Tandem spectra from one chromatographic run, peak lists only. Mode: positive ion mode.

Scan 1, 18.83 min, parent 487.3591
487.360,100.00 314.278,14.61 313.275,11.58 69.069,9.83 317.212,9.57 103.077,9.32 194.115,8.81 184.987,8.31 123.118,7.31 158.964,7.06 158.094,6.80 414.406,6.30 288.153,6.05 460.292,6.05 466.254,6.05 211.039,5.79 226.954,5.29 193.108,4.53 376.307,4.53 403.025,4.53 239.244,3.53

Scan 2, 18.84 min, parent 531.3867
531.386,100.00 198.975,20.53 70.066,11.26 195.005,8.83 55.052,8.61 95.050,8.61 229.159,7.29 231.084,6.18 438.197,6.18 233.097,5.96 199.978,5.08 107.045,4.86 500.432,4.86 262.902,4.64 175.133,4.19 361.271,4.19 339.284,3.97

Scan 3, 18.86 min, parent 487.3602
487.359,100.00 80.951,12.26 314.278,8.50 89.062,7.84 192.103,5.88 90.977,5.55 243.133,5.39 165.112,5.23 81.016,5.07 212.141,5.07 216.922,5.07 178.962,4.09 252.971,3.43 471.195,3.11 224.943,2.61 316.974,2.61 326.119,2.61

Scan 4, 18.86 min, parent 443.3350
443.334,100.00 141.074,9.16 238.963,8.69 251.160,8.22 172.925,7.75 198.125,7.51 325.271,6.34 407.161,5.87 142.940,3.99

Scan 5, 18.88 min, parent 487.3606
487.361,100.00 90.977,22.16 80.946,13.61 414.273,11.40 131.067,11.08 216.924,11.08 224.942,10.76 318.246,9.49 314.276,9.18 158.966,8.23 226.958,7.28 278.914,7.28 231.946,6.33 174.108,5.70

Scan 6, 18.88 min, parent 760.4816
760.480,100.00 184.075,57.76 124.937,31.84 125.001,22.05 86.096,16.74 167.979,15.92 90.977,9.80 179.002,7.55 142.948,7.14 690.024,7.14 88.021,6.94 226.897,6.73 80.948,6.33 664.849,6.12 506.266,5.92 69.069,5.71 477.134,5.51 210.109,5.31 575.503,5.31 182.978,5.10 621.512,5.10 413.205,4.90

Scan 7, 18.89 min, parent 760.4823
760.480,100.00 184.074,70.26 124.938,39.55 167.980,20.15 216.920,14.69 226.951,12.05 87.100,11.30 312.901,11.11 162.945,9.98 224.945,9.79 163.994,8.66 182.978,8.66 68.058,8.47 102.054,7.91 142.944,6.97 646.139,6.59 86.098,6.40 93.070,6.21 90.976,6.03 148.934,5.84 292.927,5.84 124.999,5.46

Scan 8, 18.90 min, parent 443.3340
443.335,100.00 256.824,11.25 397.307,10.00 170.969,6.25

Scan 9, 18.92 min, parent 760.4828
760.480,100.00 184.074,44.41 167.980,40.94 124.938,22.81 226.951,17.72 90.980,11.41 185.081,11.20 125.000,8.96 86.096,7.54 569.260,6.72 652.150,6.72 647.495,6.31 216.922,5.91 435.181,5.91 591.536,5.91 98.097,5.70 166.064,5.70 184.904,5.70 175.094,5.29 464.227,5.09 587.457,5.09 98.918,4.89

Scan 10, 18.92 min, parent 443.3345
443.334,100.00 93.071,16.26 95.084,12.72 385.179,12.37 176.064,10.96 101.070,8.13 90.975,7.42 350.822,7.07

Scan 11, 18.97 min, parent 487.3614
487.360,100.00 90.976,11.05 226.949,10.27 158.964,9.47 136.932,8.69 165.116,8.69 194.117,8.16 470.322,8.16 137.133,7.10 156.956,6.84 216.924,6.84 213.053,6.58 271.154,6.58 215.201,4.21 314.277,4.21 190.942,3.95 457.469,3.95

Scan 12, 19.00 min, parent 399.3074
399.306,100.00 81.018,17.90 381.219,15.01 192.066,13.42 224.080,12.78 136.931,12.46 45.032,10.22 157.088,9.27 200.144,8.31

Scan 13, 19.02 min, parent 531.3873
531.388,100.00 120.081,13.82 195.013,13.49 134.091,13.16 328.902,10.86 107.083,9.21 90.976,8.55 497.292,8.22 85.997,7.89 350.176,7.89 475.279,6.91 270.976,6.58 513.218,4.61

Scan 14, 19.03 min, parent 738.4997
164.009,100.00 120.967,28.12 738.500,26.27 597.484,19.53 695.462,19.32 69.069,12.42 696.462,11.33 575.502,9.47 598.487,8.59 55.053,7.63 95.086,7.51 145.998,5.88 576.509,4.88 109.103,4.13 83.085,3.26 67.053,3.23 93.069,3.16 111.116,2.29 165.011,2.05 226.949,1.81 135.003,1.63 613.981,1.57

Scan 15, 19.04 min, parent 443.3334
443.337,100.00 342.320,9.23 80.947,9.01 441.336,5.86 171.008,5.40 229.017,4.50

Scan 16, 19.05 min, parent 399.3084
399.309,100.00 94.026,14.78 119.087,13.75 172.114,12.72 80.947,11.68 191.144,11.68 122.059,11.34 118.922,10.65 397.370,10.31 315.158,9.97 199.989,9.62 179.976,9.28 102.927,8.59 190.065,8.59 90.978,7.90

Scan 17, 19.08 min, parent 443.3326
443.333,100.00 407.294,9.26 70.064,9.00 98.059,8.73 202.158,4.50 323.913,3.70

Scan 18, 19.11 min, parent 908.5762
162.077,100.00 575.501,82.91 576.509,25.29 163.080,10.49 55.055,7.79 226.954,7.68 144.065,7.38 69.071,6.67 126.058,6.01 577.509,5.80 96.044,5.70 339.288,5.44 97.101,4.79 312.266,4.79 311.258,4.58 90.977,4.48 107.085,4.28 83.086,4.17 60.044,4.07 578.510,3.71 98.985,3.61 334.099,3.61

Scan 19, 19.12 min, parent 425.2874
425.287,100.00 215.141,14.10 165.088,12.79 82.948,12.46 315.186,12.13 194.096,9.18 132.083,8.53 84.959,8.20 326.281,8.20 340.297,7.87 387.242,7.21 204.922,6.56 90.976,6.23 215.052,5.90 87.896,5.25 406.490,4.59

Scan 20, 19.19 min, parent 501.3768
501.377,100.00 132.987,4.90 90.976,4.65 227.963,4.65 371.350,3.52 358.228,3.02 118.065,2.89 252.102,2.89 229.098,2.51 499.507,2.39 292.205,2.26

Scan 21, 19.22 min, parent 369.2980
369.298,100.00 96.992,20.12 77.007,13.12 109.103,12.54 183.118,11.95 70.065,11.08 118.031,11.08 134.095,9.91 136.081,9.91 147.115,9.62 98.992,8.45 217.104,8.45 163.994,6.41 238.111,5.83 324.336,5.25 166.063,4.37

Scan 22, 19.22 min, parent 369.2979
369.296,100.00 96.995,15.04 341.271,11.69 216.920,10.50 173.076,8.83 165.027,8.11 176.145,8.11 261.115,8.11 173.109,7.87 96.922,7.40 279.139,6.20 105.071,5.49 118.031,5.01 305.238,4.77

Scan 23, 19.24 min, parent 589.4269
589.429,100.00 83.086,10.30 134.097,10.30 107.085,6.63 246.067,5.76 408.364,5.58 554.376,5.41 97.028,4.71 133.084,4.54 437.262,4.54 82.944,4.36 190.927,4.36 159.108,4.19 212.145,3.84 418.243,3.84 164.107,3.32 469.238,3.14 166.113,2.79 540.122,2.79 185.876,2.62

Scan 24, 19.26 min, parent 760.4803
184.073,100.00 760.482,99.51 90.977,36.47 124.940,24.48 226.954,21.44 216.923,18.08 167.980,12.48 156.953,9.44 86.098,9.28 591.527,9.12 174.937,7.68 429.269,7.20 506.259,7.04 185.986,6.24 346.847,5.92 133.089,5.60 413.204,5.44 182.978,5.12 476.414,5.12 655.355,5.12 158.966,4.80 216.857,4.64

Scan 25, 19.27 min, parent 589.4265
589.427,100.00 366.214,5.55 486.741,4.42 587.808,4.29 517.217,4.17 230.125,4.04 164.920,3.66 107.966,3.53 110.074,3.53 370.849,3.41 301.140,3.28 226.953,2.65 376.313,2.65 161.132,2.53 184.987,2.40 210.129,2.40 388.847,2.40 261.165,2.15 347.258,2.15 356.679,2.02

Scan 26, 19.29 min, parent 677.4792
677.479,100.00 184.073,12.61 243.117,8.56 96.991,6.76 420.165,6.53 268.967,6.30 366.009,6.30 70.066,6.08 125.001,5.86 298.161,4.73 86.908,4.28 210.053,4.28 661.450,3.83 478.819,3.38

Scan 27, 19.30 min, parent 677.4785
677.479,100.00 90.977,13.77 646.706,8.69 184.075,8.26 252.978,7.63 142.065,7.20 91.979,6.99 337.002,6.99 620.452,6.99 124.078,6.57 200.952,6.57 226.951,6.14 172.925,5.51 574.799,4.66 675.470,3.81 462.288,3.60 607.802,3.39 675.663,3.39

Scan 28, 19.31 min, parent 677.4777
677.481,100.00 253.138,14.07 184.072,13.35 287.996,10.19 81.017,9.47 168.979,8.50 494.470,8.25 268.173,8.01 132.987,7.28 286.797,5.34 518.329,5.10 583.345,4.86 310.023,4.61 368.328,4.61 429.862,4.37 304.859,4.13 335.740,3.88 480.822,3.40

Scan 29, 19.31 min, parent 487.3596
487.359,100.00 224.937,19.73 81.023,15.06 70.066,13.70 226.954,11.23 156.954,10.96 165.113,10.69 428.654,9.59 80.946,9.31 90.976,9.31 214.912,9.31 104.992,8.50 282.225,8.22 158.962,7.95 216.922,7.12 254.114,7.12 413.109,6.85 214.840,5.48 482.319,5.21

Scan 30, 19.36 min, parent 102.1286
102.128,100.00 59.061,16.55 60.065,16.24 58.064,12.99 72.081,12.34 74.096,8.76

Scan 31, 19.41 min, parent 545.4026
545.400,100.00 80.947,15.73 90.978,8.55 333.190,7.32 226.955,6.92 144.927,5.56 157.102,5.43 297.047,4.61 500.408,4.48 207.025,4.34 216.924,4.34 371.250,3.53 493.783,3.39 406.350,3.12 175.037,2.44

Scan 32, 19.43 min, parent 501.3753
501.374,100.00 173.104,13.65 156.953,12.29 131.073,11.94 256.119,11.94 314.847,11.94 184.986,10.24 123.117,8.87 355.164,8.87 172.927,8.19 108.988,7.51 90.975,7.17 237.146,6.82 96.921,5.80 173.080,5.80 475.218,5.80 229.008,5.46 398.383,5.12

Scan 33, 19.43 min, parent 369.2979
369.298,100.00 210.109,16.25 86.095,11.29 81.068,8.58 354.194,7.45 95.087,7.22 110.073,6.09 327.085,6.09 96.992,5.87 182.096,5.87 163.035,5.64 326.184,3.39

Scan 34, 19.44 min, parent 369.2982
369.299,100.00 96.924,12.95 96.994,12.35 147.105,11.44 157.958,10.85 158.100,10.24 98.991,9.34 164.919,8.73 329.240,6.32 226.104,5.12 268.949,4.82 338.184,4.52

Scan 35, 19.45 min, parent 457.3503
457.350,100.00 306.222,11.01 156.953,9.17 399.213,7.34 145.103,6.65 224.948,6.42 144.080,6.19 186.088,5.51 264.966,5.51 440.397,4.59 129.051,4.36 252.983,4.36 353.145,3.44

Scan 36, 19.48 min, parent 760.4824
760.481,100.00 124.938,58.20 184.075,57.86 86.097,21.57 156.953,11.47 226.952,11.30 167.979,9.93 352.899,8.22 758.430,7.88 362.933,7.02 556.271,6.85 173.020,6.51 296.025,6.34 460.945,6.34 176.993,5.82 422.904,5.82 555.263,5.48 311.256,5.14 133.085,4.97 574.788,4.97 717.435,4.97 478.227,4.62

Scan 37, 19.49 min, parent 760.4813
760.479,100.00 184.074,46.56 167.979,39.33 463.223,15.73 90.979,13.96 158.963,13.49 124.938,12.20 327.226,11.08 185.077,10.27 226.953,9.47 142.949,8.03 508.267,8.03 478.229,6.90 176.066,6.74 224.942,5.94 226.021,5.62 412.389,5.46 649.299,5.46 420.885,5.14 301.203,4.98 442.238,4.98 79.016,4.82

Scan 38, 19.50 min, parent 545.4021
545.400,100.00 293.208,14.15 82.943,11.95 153.090,11.00 345.252,11.00 80.951,10.06 266.190,9.12 284.913,9.12 362.291,9.12 419.321,7.55 228.894,7.23 140.961,5.98 134.097,5.35 192.040,5.35

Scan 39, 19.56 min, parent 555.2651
198.973,100.00 555.267,60.01 463.219,50.15 216.921,41.26 133.082,17.77 220.061,14.60 80.947,13.65 124.938,13.65 81.019,13.01 215.166,13.01 284.943,11.74 70.064,11.11 156.955,10.79 342.857,10.47 376.904,10.47 464.234,9.84 226.956,9.20 371.099,9.20 72.081,8.89 228.984,8.57 272.197,8.57 208.887,7.62

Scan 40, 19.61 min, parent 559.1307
559.132,100.00 178.114,6.37 218.922,6.37 226.952,6.37 70.065,5.33 311.682,4.81 236.142,4.55 245.228,4.55 171.107,4.42 190.028,4.29 355.071,4.16 90.979,4.03 205.104,4.03 229.184,3.64 303.148,3.64 195.123,3.38 196.915,3.38 210.030,2.86 356.067,2.86 361.190,2.73 281.179,2.47 557.276,2.34

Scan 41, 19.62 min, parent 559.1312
559.132,100.00 90.976,5.15 226.952,4.28 212.141,3.70 557.269,2.46 207.030,2.39 119.000,2.25 359.080,2.03 161.020,1.96 191.998,1.88 292.932,1.88 91.980,1.67 171.102,1.59 238.125,1.59 520.262,1.59 149.018,1.52 515.219,1.45 198.971,1.30 557.305,1.30 158.968,1.23 557.488,1.09

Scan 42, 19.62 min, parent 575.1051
263.131,100.00 163.148,88.43 55.056,83.78 138.126,81.42 244.916,74.45 110.072,67.48 161.136,67.48 306.222,67.48 230.930,62.80 575.097,62.80 261.073,60.47 226.954,58.15 244.207,58.15 312.232,55.83 159.083,51.18 501.331,51.18 232.901,48.86 165.112,46.54 377.224,46.54 482.244,46.54 242.850,44.21 149.018,39.55

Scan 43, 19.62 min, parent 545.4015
545.400,100.00 156.955,16.30 216.923,16.30 510.322,12.78 313.969,11.18 90.976,10.22 336.267,9.58 280.208,8.95 418.353,8.95 529.518,8.31 378.308,7.67 134.106,7.35 543.467,7.35 433.359,6.39 495.485,4.79

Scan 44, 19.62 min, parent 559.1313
559.132,100.00 218.921,4.05 226.951,2.98 158.963,2.39 216.924,2.29 262.181,2.20 359.070,2.20 295.122,2.15 223.058,2.05 174.125,1.95 431.081,1.90 543.292,1.90 90.977,1.85 207.036,1.76 89.059,1.71 229.109,1.71 195.121,1.66 362.283,1.66 182.095,1.46 224.066,1.46 533.347,1.46 210.026,1.41

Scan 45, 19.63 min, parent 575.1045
575.105,100.00 125.132,80.75 175.030,80.75 194.115,78.80 87.044,76.90 573.374,76.90 176.062,67.30 210.109,67.30 145.087,65.35 239.236,65.35 440.803,59.60 265.250,55.75 292.926,55.75 551.340,55.75 218.897,53.80 544.114,53.80 124.038,51.90 123.121,50.00 116.070,46.13 539.855,46.13 107.089,44.20 246.074,44.20

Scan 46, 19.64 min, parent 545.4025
545.401,100.00 80.947,13.79 224.143,12.65 103.013,10.06 164.921,9.77 175.133,9.77 226.958,9.77 81.016,8.62 216.924,8.04 410.096,7.76 290.189,7.18 402.319,6.90 306.220,6.61 216.836,6.32 221.132,6.32 404.246,4.89

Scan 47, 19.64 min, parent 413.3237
413.327,100.00 90.976,14.62 57.069,11.27 189.018,8.39 82.945,7.67 237.166,7.67 229.066,6.95 260.129,6.95 298.251,6.71 205.095,6.00 271.051,6.00 205.005,5.76 235.061,5.04 373.252,4.80 301.138,4.56 222.913,3.84

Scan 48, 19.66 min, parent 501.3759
501.375,100.00 136.060,10.46 99.085,7.80 122.011,7.62 162.052,7.45 174.127,7.45 158.967,6.92 158.950,6.03 299.003,5.85 255.157,4.97 164.921,4.43 173.077,4.43 90.976,4.25 184.984,4.25 372.360,3.72 301.271,3.19 170.967,3.01 189.103,2.48 200.785,2.48

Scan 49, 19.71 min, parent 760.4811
760.482,100.00 167.981,25.95 184.075,25.44 124.938,25.20 80.947,24.68 90.977,24.43 435.189,24.17 176.994,21.85 185.991,19.27 441.233,16.46 758.556,14.65 185.080,14.39 463.221,13.88 86.096,12.34 226.952,11.05 694.480,10.54 295.944,10.03 413.206,10.03 198.968,9.25 617.480,9.25 284.993,9.00 486.870,8.74

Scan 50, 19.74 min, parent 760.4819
760.481,100.00 184.074,36.72 124.938,29.15 158.964,24.40 441.234,16.20 167.980,15.55 226.021,15.33 90.978,13.39 185.076,11.23 430.906,10.58 125.000,10.37 506.249,10.15 627.481,10.15 118.971,9.29 420.889,9.29 463.217,9.29 299.192,8.64 180.965,8.21 464.227,8.21 86.096,7.99 294.937,7.99 487.357,7.78

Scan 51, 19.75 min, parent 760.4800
760.482,100.00 184.074,86.18 158.964,44.12 90.978,27.05 413.210,25.59 167.981,22.94 185.989,20.89 124.938,20.00 486.866,18.24 96.922,15.59 124.999,15.00 300.208,15.00 198.974,14.71 299.204,14.42 299.190,13.82 718.451,13.23 717.444,12.94 478.232,12.65 352.900,12.35 87.101,12.06 274.958,12.06 156.954,11.18

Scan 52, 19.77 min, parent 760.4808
760.482,100.00 184.073,86.77 167.980,63.23 413.203,47.75 158.966,42.90 90.977,33.86 435.187,27.42 156.953,25.17 226.952,23.55 463.221,21.62 488.862,18.07 176.991,16.46 478.227,15.16 232.906,13.55 124.998,12.90 214.921,12.26 124.112,11.94 436.192,11.94 185.075,11.61 441.241,11.61 298.970,10.97 216.917,10.64

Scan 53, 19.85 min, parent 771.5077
195.002,100.00 226.952,47.61 90.976,30.91 179.001,24.63 164.986,12.89 362.925,11.41 577.517,10.91 294.939,8.92 158.963,8.10 69.073,7.77 71.084,7.60 196.006,7.60 179.998,7.28 69.068,6.77 263.094,6.45 216.922,5.79 205.020,5.62 628.518,5.62 57.069,5.45 324.835,5.45 771.508,5.45 79.052,5.29

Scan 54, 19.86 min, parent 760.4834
760.482,100.00 184.073,64.79 158.962,34.62 167.979,34.03 226.951,31.05 758.572,18.81 216.923,17.61 90.978,17.31 124.939,15.82 86.097,15.22 441.241,13.73 185.078,13.43 124.999,12.24 556.872,11.05 149.021,10.75 294.940,10.45 198.975,10.15 352.897,10.15 478.233,10.15 265.159,9.85 361.990,9.85 435.191,9.85

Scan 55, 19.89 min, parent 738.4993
164.008,100.00 738.499,27.15 120.966,19.48 597.485,15.60 695.454,14.32 575.501,12.56 696.460,8.16 226.951,5.43 90.976,5.38 598.481,5.34 145.999,4.32 83.086,4.23 55.054,3.33 82.072,3.03 79.055,2.82 697.471,2.69 69.069,2.61 60.044,2.35 165.023,2.18 678.368,2.18 80.947,2.14 695.493,2.09

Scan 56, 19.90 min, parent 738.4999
164.009,100.00 738.505,28.66 695.459,24.29 120.966,24.18 597.487,14.73 696.464,14.51 575.502,8.40 81.069,7.86 55.053,7.70 598.490,7.53 83.084,7.48 226.951,7.04 576.507,5.51 145.998,5.08 90.976,4.97 69.071,4.64 93.070,4.31 79.055,3.99 95.085,3.82 107.087,3.38 697.461,3.11 736.487,3.06

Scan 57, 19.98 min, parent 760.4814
184.074,100.00 760.481,96.09 124.938,48.58 90.977,40.77 185.078,30.15 158.966,28.37 226.952,28.00 478.233,24.11 292.935,19.51 327.229,17.72 413.206,15.60 435.190,14.18 441.236,14.18 161.016,13.48 111.117,12.77 185.990,12.77 156.953,12.41 167.981,12.41 82.943,11.70 353.239,11.70 421.813,11.70 589.478,11.70

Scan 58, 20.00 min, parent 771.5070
195.002,100.00 226.951,56.88 771.506,39.94 90.976,27.51 184.072,23.80 179.002,15.87 578.526,14.55 577.524,13.49 81.070,13.23 93.075,10.58 184.984,10.58 83.088,10.31 222.909,10.05 115.035,9.79 362.924,9.00 599.501,9.00 430.919,8.20 646.825,8.20 417.264,7.93 227.955,7.41 497.907,7.41 577.486,7.41

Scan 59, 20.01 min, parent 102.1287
102.128,100.00 58.065,19.65 59.059,15.67 72.081,10.70 74.095,8.21 60.044,7.96

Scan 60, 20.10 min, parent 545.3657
545.366,100.00 57.033,7.98 134.097,7.35 290.924,7.14 381.243,7.14 101.060,6.30 158.964,6.09 487.410,5.88 478.885,5.67 543.489,5.67 527.323,4.83 81.028,4.62 272.948,4.62 514.330,4.20 216.922,3.99 543.467,3.78 283.176,3.57 387.236,3.57 80.945,2.94

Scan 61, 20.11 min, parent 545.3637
545.367,100.00 292.931,13.89 230.194,11.78 80.949,11.18 216.991,10.27 410.858,9.36 90.979,8.46 206.891,7.86 214.997,6.95 209.116,6.65 364.041,6.34 194.113,6.04 284.894,6.04 288.901,6.04 295.194,6.04 301.140,6.04 207.027,5.14

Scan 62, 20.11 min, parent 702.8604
226.952,100.00 90.976,68.65 164.091,14.93 362.926,14.67 285.244,11.94 292.930,11.94 158.965,11.69 375.321,10.94 227.954,10.70 371.855,10.20 700.671,10.20 81.015,9.95 162.049,9.95 133.084,9.70 194.112,8.95 670.449,8.95 224.941,8.46 410.861,8.21 89.059,7.71 165.114,7.71 258.853,7.21 156.953,6.96

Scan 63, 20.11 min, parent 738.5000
164.008,100.00 738.501,61.43 120.966,34.38 695.460,34.25 696.462,33.20 597.486,30.47 575.500,17.13 109.102,10.46 67.054,9.80 90.977,9.28 598.490,9.28 226.953,8.37 55.055,7.32 69.073,7.19 576.504,7.06 57.071,6.67 551.506,6.54 95.088,6.14 599.495,5.62 127.148,4.97 254.947,4.97 165.013,4.71

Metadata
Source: Pseudomonas aeruginosa
Instrument: timsTOF Pro
Sample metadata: material: bacterial cell pellet; extract: methanol; time: grown to OD600 about 2; strain: isolate CH2682; medium: LB medium; method: reversed-phase C18 LC-MS, ESI positive, timsTOF Pro
Title: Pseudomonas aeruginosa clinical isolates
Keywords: Pseudomonas aeruginosa
